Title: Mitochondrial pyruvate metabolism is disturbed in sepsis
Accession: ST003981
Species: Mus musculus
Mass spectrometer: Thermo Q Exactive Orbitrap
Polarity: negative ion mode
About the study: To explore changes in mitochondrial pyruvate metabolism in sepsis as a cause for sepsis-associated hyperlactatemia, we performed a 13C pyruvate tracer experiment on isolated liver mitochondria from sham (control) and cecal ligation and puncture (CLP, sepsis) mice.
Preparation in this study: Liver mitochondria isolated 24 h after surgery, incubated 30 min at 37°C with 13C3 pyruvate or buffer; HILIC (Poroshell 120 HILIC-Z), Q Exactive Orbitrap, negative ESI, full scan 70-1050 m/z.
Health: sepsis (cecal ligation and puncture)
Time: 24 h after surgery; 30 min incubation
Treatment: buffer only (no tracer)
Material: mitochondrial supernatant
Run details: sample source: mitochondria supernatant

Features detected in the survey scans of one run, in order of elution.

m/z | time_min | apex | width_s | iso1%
226.072 | 12.57 | 3.4e5 | 75 | -
230.103 | 12.58 | 5.4e5 | 110 | -
212.056 | 12.58 | 5.1e5 | 52 | -
158.893 | 12.58 | 3.2e5 | 11 | -
139.040 | 12.59 | 3.6e5 | 10 | -
218.139 | 12.61 | 7.8e6 | 226 | -
155.002 | 12.62 | 8.8e6 | 31 | -
100.934 | 12.62 | 7.7e6 | 4 | -
113.024 | 12.62 | 4.3e6 | 154 | 6
152.072 | 12.63 | 5.3e5 | 295 | -
112.040 | 12.64 | 5.4e5 | 239 | -
140.072 | 12.64 | 3.4e5 | 150 | -
198.077 | 12.70 | 9.7e5 | 76 | -
210.077 | 12.70 | 6.1e5 | 81 | -
194.118 | 12.70 | 3.4e5 | 103 | -
100.934 | 12.71 | 7.8e6 | 211 | -
157.051 | 12.72 | 8.7e5 | 157 | -
171.030 | 12.72 | 4.0e5 | 2 | -
316.138 | 12.73 | 5.1e5 | 59 | -
147.030 | 12.77 | 6.4e5 | 8 | -
141.019 | 12.79 | 4.5e5 | 8 | -
139.040 | 12.79 | 4.0e5 | 3 | -
169.017 | 12.80 | 1.5e6 | 374 | -
171.030 | 12.80 | 3.8e5 | 7 | -
158.893 | 12.81 | 3.3e5 | 8 | -
141.056 | 12.84 | 2.6e6 | 78 | -
115.004 | 12.84 | 1.0e6 | 36 | -
228.087 | 12.86 | 5.8e5 | 135 | -
129.056 | 12.87 | 5.5e6 | 154 | 7
144.067 | 12.87 | 2.4e6 | 262 | 7
168.067 | 12.87 | 1.1e6 | 389 | -
139.040 | 12.87 | 4.6e5 | 8 | -
288.108 | 12.87 | 3.3e5 | 142 | -
240.124 | 12.88 | 7.5e5 | 36 | -
169.048 | 12.90 | 3.4e6 | 68 | -
246.170 | 12.90 | 4.3e5 | 75 | -
254.960 | 12.90 | 3.5e5 | 105 | -
186.077 | 12.91 | 1.6e6 | 199 | -
183.033 | 12.91 | 4.8e5 | 59 | -
135.045 | 12.91 | 4.7e5 | 65 | -
302.159 | 12.92 | 1.0e6 | 92 | -
304.175 | 12.93 | 3.1e5 | 104 | -
256.118 | 12.94 | 9.4e5 | 198 | 16
173.101 | 12.94 | 4.9e5 | 140 | -
242.139 | 12.95 | 3.0e6 | 84 | -
139.040 | 12.97 | 3.8e5 | 3 | -
147.030 | 12.99 | 8.9e5 | 12 | -
155.002 | 13.00 | 8.4e6 | 5 | -
88.048 | 13.00 | 7.6e6 | 40 | 10
238.108 | 13.02 | 1.1e6 | 178 | -
174.077 | 13.02 | 3.2e5 | 183 | -
155.002 | 13.03 | 8.7e6 | 3 | -
243.142 | 13.04 | 4.0e5 | 75 | -
171.030 | 13.06 | 4.2e5 | 3 | -
318.154 | 13.07 | 3.3e5 | 140 | -
147.030 | 13.09 | 9.8e5 | 7 | -
83.050 | 13.09 | 4.2e5 | 66 | -
226.108 | 13.10 | 1.4e6 | 79 | 12
230.175 | 13.10 | 8.5e5 | 218 | -
155.002 | 13.14 | 8.3e6 | 12 | -
125.061 | 13.15 | 1.3e6 | 122 | -
182.046 | 13.15 | 4.4e5 | 49 | -
171.030 | 13.15 | 4.1e5 | 11 | -
147.030 | 13.16 | 1.2e6 | 5 | -
139.040 | 13.16 | 4.5e5 | 16 | -
240.124 | 13.19 | 7.3e5 | 23 | -
171.066 | 13.24 | 2.8e6 | 131 | 9
117.019 | 13.25 | 9.9e6 | 21 | -
258.206 | 13.25 | 4.4e5 | 76 | -
115.040 | 13.26 | 6.6e6 | 102 | -
147.030 | 13.26 | 1.5e6 | 5 | -
155.002 | 13.28 | 8.4e6 | 5 | -
139.040 | 13.28 | 4.0e5 | 3 | -
171.030 | 13.28 | 3.0e5 | 12 | -
259.165 | 13.29 | 2.9e5 | 64 | -
150.056 | 13.31 | 1.2e6 | 301 | -
139.040 | 13.33 | 3.8e5 | 3 | -
189.064 | 13.34 | 3.3e5 | 6 | -
147.030 | 13.35 | 2.1e6 | 5 | -
103.004 | 13.35 | 3.3e6 | 23 | -
126.020 | 13.35 | 9.9e5 | 32 | -
217.002 | 13.35 | 3.1e5 | 22 | -
417.081 | 13.36 | 3.0e5 | 17 | -
379.134 | 13.37 | 6.0e6 | 24 | 16
401.116 | 13.38 | 1.0e6 | 24 | 16
137.061 | 13.39 | 3.1e5 | 82 | -
155.002 | 13.40 | 8.0e6 | 5 | -
133.014 | 13.40 | 4.8e6 | 12 | -
155.002 | 13.46 | 7.9e6 | 5 | -
147.030 | 13.46 | 3.0e6 | 7 | -
212.910 | 13.47 | 7.7e5 | 39 | -
127.040 | 13.49 | 3.7e6 | 77 | -
139.040 | 13.50 | 4.0e5 | 13 | -
155.002 | 13.51 | 8.2e6 | 9 | -
108.996 | 13.51 | 1.6e6 | 261 | -
147.030 | 13.53 | 3.9e6 | 4 | -
232.978 | 13.55 | 8.2e5 | 313 | -
433.054 | 13.55 | 4.7e5 | 20 | -
274.165 | 13.56 | 1.1e6 | 90 | 14
240.124 | 13.57 | 6.6e5 | 4 | -
147.030 | 13.62 | 6.1e6 | 6 | -
186.973 | 13.62 | 1.4e6 | 179 | -
240.087 | 13.62 | 3.9e5 | 44 | -
251.055 | 13.63 | 6.4e5 | 25 | -
199.022 | 13.65 | 4.3e5 | 20 | -
225.074 | 13.67 | 3.1e5 | 40 | -
240.124 | 13.68 | 6.8e5 | 13 | -
118.023 | 13.69 | 8.9e5 | 21 | -
228.196 | 13.70 | 7.0e5 | 71 | -
271.202 | 13.70 | 5.0e5 | 91 | -
172.958 | 13.71 | 5.4e6 | 286 | -
143.071 | 13.71 | 4.9e6 | 84 | 8
154.947 | 13.71 | 1.2e6 | 129 | -
210.113 | 13.71 | 7.2e5 | 155 | -
173.957 | 13.71 | 5.8e5 | 137 | -
87.047 | 13.71 | 5.6e5 | 9 | -
155.002 | 13.75 | 8.5e6 | 39 | -
191.092 | 13.75 | 1.5e6 | 42 | -
232.155 | 13.78 | 3.1e5 | 95 | -
144.103 | 13.79 | 2.9e5 | 200 | -
161.082 | 13.80 | 1.6e6 | 56 | -
166.051 | 13.80 | 6.0e5 | 49 | -
230.139 | 13.80 | 4.1e5 | 88 | -
240.123 | 13.83 | 6.4e5 | 2 | -
139.040 | 13.84 | 3.5e5 | 5 | -
240.123 | 13.87 | 6.3e5 | 2 | -
214.108 | 13.88 | 9.0e5 | 205 | -
179.035 | 13.90 | 4.7e5 | 35 | -
199.007 | 13.90 | 3.7e5 | 27 | -
138.092 | 13.91 | 3.1e5 | 62 | -
263.212 | 13.92 | 3.9e5 | 85 | -
252.123 | 13.96 | 8.8e5 | 50 | -
158.082 | 13.98 | 3.4e6 | 106 | -
210.040 | 13.98 | 5.3e5 | 23 | -
131.035 | 13.99 | 5.6e6 | 28 | -
182.082 | 13.99 | 1.2e6 | 124 | -
242.176 | 13.99 | 6.2e5 | 80 | -
223.085 | 13.99 | 4.4e5 | 24 | -
130.023 | 13.99 | 4.3e5 | 32 | -
312.144 | 14.00 | 3.9e5 | 46 | -
197.043 | 14.02 | 3.6e6 | 31 | -
116.043 | 14.02 | 3.3e6 | 40 | 12
183.066 | 14.02 | 3.1e5 | 168 | -
253.069 | 14.03 | 3.8e5 | 22 | -
215.017 | 14.04 | 3.2e5 | 32 | -
133.017 | 14.05 | 3.2e5 | 9 | -
211.028 | 14.07 | 2.9e5 | 26 | -
270.097 | 14.09 | 5.1e5 | 43 | -
214.181 | 14.10 | 7.3e6 | 158 | -
129.019 | 14.10 | 6.6e6 | 39 | -
254.103 | 14.10 | 2.9e6 | 43 | 14
163.025 | 14.10 | 3.5e5 | 53 | -
279.045 | 14.11 | 3.5e5 | 26 | -
139.040 | 14.12 | 3.0e5 | 5 | -
206.118 | 14.13 | 4.3e5 | 60 | -
145.014 | 14.15 | 1.0e7 | 6 | -
272.149 | 14.15 | 3.2e5 | 120 | -
147.020 | 14.16 | 7.1e5 | 3 | -
129.092 | 14.18 | 1.1e6 | 95 | -
130.087 | 14.21 | 6.6e5 | 81 | -
227.148 | 14.21 | 4.2e5 | 111 | -
85.066 | 14.26 | 5.0e5 | 41 | -
225.113 | 14.27 | 3.7e5 | 55 | -
131.035 | 14.28 | 6.7e6 | 31 | 6
227.936 | 14.28 | 3.0e5 | 17 | -
182.118 | 14.29 | 6.7e5 | 106 | -
149.009 | 14.30 | 5.8e5 | 23 | -
188.056 | 14.32 | 4.0e6 | 22 | 8
131.071 | 14.32 | 1.3e6 | 71 | -
286.165 | 14.32 | 8.5e5 | 124 | -
260.149 | 14.32 | 6.4e5 | 134 | -
162.049 | 14.33 | 3.4e5 | 299 | -
98.956 | 14.33 | 3.1e5 | 32 | -
341.243 | 14.37 | 1.5e6 | 116 | 25
270.134 | 14.37 | 6.8e5 | 40 | -
216.909 | 14.37 | 3.3e5 | 30 | -
130.944 | 14.39 | 9.4e6 | 32 | -
96.960 | 14.39 | 7.0e6 | 39 | -
161.046 | 14.39 | 5.0e6 | 471 | -
155.035 | 14.39 | 3.4e5 | 49 | -
200.949 | 14.39 | 3.5e5 | 25 | -
264.963 | 14.39 | 3.1e5 | 24 | -
139.040 | 14.39 | 3.1e5 | 5 | -
244.939 | 14.42 | 8.1e5 | 25 | -
166.996 | 14.44 | 2.7e6 | 27 | 7
155.035 | 14.44 | 3.6e5 | 3 | -
118.999 | 14.45 | 7.9e5 | 26 | -
248.998 | 14.46 | 3.6e5 | 29 | -
227.017 | 14.48 | 4.4e5 | 28 | -
155.035 | 14.51 | 3.5e5 | 4 | -
201.077 | 14.52 | 1.0e6 | 32 | -
243.050 | 14.52 | 4.0e5 | 18 | -
276.965 | 14.52 | 3.7e5 | 13 | -
173.082 | 14.53 | 5.7e6 | 63 | 9
299.920 | 14.53 | 3.9e5 | 16 | -
203.112 | 14.56 | 2.9e6 | 46 | 4
124.040 | 14.58 | 6.6e5 | 74 | -
216.087 | 14.63 | 3.3e5 | 165 | -
215.184 | 14.64 | 9.6e5 | 123 | -
191.020 | 14.66 | 6.1e5 | 43 | -
